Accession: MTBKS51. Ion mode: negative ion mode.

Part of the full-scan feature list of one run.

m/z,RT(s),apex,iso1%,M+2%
405.269,1012,1.2e2,-,-
437.343,1015,4.8e2,33,-
405.271,1015,1.1e2,27,-
136.894,1015,5.9e1,-,-
613.329,1018,6.7e1,-,-
720.441,1018,5.5e2,30,-
405.275,1018,7.9e1,-,-
765.449,1018,6.7e1,41,-
725.416,1018,5.1e1,-,-
835.512,1018,5.0e1,-,-
792.494,1019,5.7e3,24,5
1538.000,1019,3.2e2,90,-
1491.992,1019,2.2e2,89,-
277.219,1019,9.6e1,-,-
513.310,1019,6.8e1,-,-
485.277,1019,4.7e1,-,-
791.469,1019,1.1e4,-,-
745.490,1019,7.6e2,46,-
845.425,1019,1.2e2,62,-
249.189,1019,7.7e1,-,-
719.436,1020,1.2e3,-,-
679.405,1020,9.1e2,38,-
781.466,1020,5.5e2,51,52
685.381,1020,5.3e2,40,11
639.377,1020,2.2e2,36,-
808.488,1020,1.5e2,45,20
1540.024,1020,1.5e2,-,-
819.480,1020,5.8e1,-,-
655.374,1020,4.8e1,-,-
112.986,1020,1.3e2,-,-
765.430,1020,6.0e1,-,-
755.415,1020,5.8e1,47,43
451.323,1020,5.3e1,-,-
979.561,1021,1.2e2,58,-
933.567,1021,5.7e1,-,-
655.367,1021,4.6e1,-,-
495.348,1022,9.4e1,-,-
437.347,1022,5.4e1,-,-
572.434,1022,4.6e1,-,-
998.567,1022,9.4e1,-,-
955.539,1022,6.1e1,-,-
981.576,1023,1.2e3,57,18
935.576,1023,2.5e2,60,23
971.552,1023,1.8e2,67,59
1049.566,1023,1.1e2,48,-
465.333,1023,1.6e3,38,8
876.478,1023,5.6e1,-,-
437.337,1023,5.5e1,39,-
981.581,1024,1.3e3,55,17
869.491,1024,1.8e2,-,-
909.527,1024,2.5e2,53,20
405.267,1024,1.1e2,-,-
698.529,1024,4.7e1,-,-
479.316,1025,2.5e2,29,-
875.467,1025,1.2e2,48,-
697.521,1025,6.4e1,-,-
829.461,1026,9.5e1,51,-
480.319,1026,5.7e1,-,-
915.483,1026,5.6e1,-,-
144.925,1027,8.4e1,-,-
405.272,1027,1.3e2,-,-
805.615,1028,7.4e1,-,-
199.852,1029,8.7e1,-,-
481.334,1029,3.6e2,36,-
100.932,1030,2.7e2,-,-
117.925,1030,5.5e1,-,-
113.928,1030,5.4e1,-,-
134.894,1031,2.7e2,-,-
451.356,1031,6.1e2,-,-
200.858,1033,1.2e2,-,-
669.526,1035,2.6e2,53,15
101.933,1035,5.9e1,-,-
480.351,1035,5.2e1,-,-
479.355,1036,1.3e2,-,-
806.628,1037,6.8e1,-,-
805.627,1039,9.8e1,-,-
481.342,1040,7.3e1,-,-
405.272,1041,1.5e2,-,-
805.619,1043,8.0e1,-,-
669.510,1043,5.8e1,-,-
234.823,1044,5.1e1,-,-
683.505,1044,4.8e1,-,-
697.523,1044,9.0e1,-,-
699.504,1045,5.2e1,-,-
681.420,1046,1.0e2,34,-
679.403,1046,9.9e1,-,-
467.322,1046,6.6e1,-,-
793.511,1046,1.1e3,48,-
783.487,1046,1.5e2,-,-
721.459,1046,1.3e2,48,-
685.386,1046,4.9e1,-,-
465.347,1047,6.3e1,-,-
836.514,1049,8.5e1,-,-
784.456,1049,4.8e1,70,-
819.524,1049,4.1e3,47,13
747.468,1049,7.9e2,44,14
707.439,1049,5.4e2,51,13
809.501,1049,4.4e2,59,49
713.413,1049,4.2e2,40,-
773.520,1049,2.0e2,52,-
667.413,1049,1.9e2,-,-
765.388,1049,7.2e1,-,-
805.421,1049,6.1e1,-,-
465.360,1052,1.4e2,-,-
200.859,1053,9.8e1,-,-
113.928,1053,5.1e1,-,-
136.892,1054,1.1e2,-,-
669.493,1055,1.5e2,50,19
123.904,1056,6.9e1,-,-
214.836,1056,6.2e1,-,-
451.335,1056,4.6e1,44,-
114.937,1057,7.8e1,-,-
132.870,1057,6.2e1,-,-
223.802,1057,6.1e1,-,-
134.865,1057,5.2e1,-,-
405.269,1057,1.9e2,-,-
406.272,1059,5.1e1,-,-
697.485,1062,3.3e2,45,19
465.342,1063,5.3e1,-,-
730.547,1063,4.8e1,-,-
451.339,1064,4.9e1,-,-
805.620,1065,9.7e1,69,-
192.891,1069,7.3e2,-,-
102.911,1069,4.4e2,-,-
334.786,1069,4.0e2,-,-
146.903,1069,3.9e2,-,-
114.939,1069,2.6e2,-,-
148.901,1069,2.4e2,-,-
180.862,1070,6.3e2,-,-
178.865,1070,5.3e2,-,-
182.861,1070,4.6e2,-,-
136.871,1070,4.4e2,-,-
145.931,1070,9.3e1,-,-
798.537,1070,7.3e1,-,-
845.513,1070,6.9e1,-,-
724.597,1070,6.6e1,-,-
172.831,1070,5.2e2,-,-
168.837,1070,4.2e2,-,-
174.830,1070,2.9e2,-,-
184.863,1070,7.8e1,-,-
157.929,1070,5.7e1,-,-
135.900,1070,5.4e1,-,-
102.949,1071,1.2e2,-,-
115.921,1071,8.5e1,-,-
206.829,1071,5.5e1,-,-
170.834,1071,2.8e2,-,-
358.728,1072,4.9e1,-,-
201.803,1072,2.8e2,-,-
241.799,1072,1.2e2,-,-
161.849,1072,7.5e1,-,-
314.735,1072,6.4e1,-,-
193.817,1073,1.4e2,-,-
158.848,1073,1.2e2,-,-
241.795,1073,1.1e2,-,-
141.871,1073,6.3e1,-,-
196.816,1073,6.1e1,-,-
312.742,1073,5.5e1,-,-
271.738,1073,5.3e1,-,-
163.845,1073,5.1e1,-,-
164.837,1073,3.1e2,6,-
141.869,1074,7.7e1,-,-
279.764,1074,5.7e1,-,-
143.867,1074,5.0e1,-,-
127.872,1074,1.3e2,-,-
126.882,1074,1.2e2,-,-
128.880,1074,6.4e1,-,-
287.793,1074,6.2e1,-,-
125.875,1075,1.5e2,-,-
297.829,1076,5.8e1,-,-
136.911,1077,7.0e1,-,-
180.901,1078,7.6e1,-,-
253.838,1078,5.5e1,-,-
469.780,1078,5.9e1,-,-
190.930,1079,1.4e2,-,-
570.706,1079,7.9e1,-,-
420.796,1079,4.7e1,-,-
263.867,1079,1.1e2,-,-
217.863,1080,9.7e1,-,-
190.928,1080,1.5e2,-,-
102.949,1080,1.5e2,-,-
146.939,1080,1.3e2,-,-
174.880,1080,5.6e1,-,-
364.802,1080,4.8e1,-,-
307.858,1081,1.1e2,-,-
262.861,1081,9.6e1,-,-
453.784,1081,5.7e1,-,-
334.797,1081,4.6e1,-,-
173.871,1082,9.1e1,-,-
145.932,1082,5.2e1,-,-
352.859,1082,4.7e1,-,-
525.720,1082,4.7e1,-,-
190.930,1083,1.3e2,-,-
218.869,1083,6.2e1,-,-
541.714,1083,4.6e1,-,-
137.009,1084,4.8e1,-,-
453.789,1085,5.1e1,-,-
174.876,1085,4.9e1,-,-
262.859,1091,6.2e1,-,-
137.010,1128,5.7e1,-,-
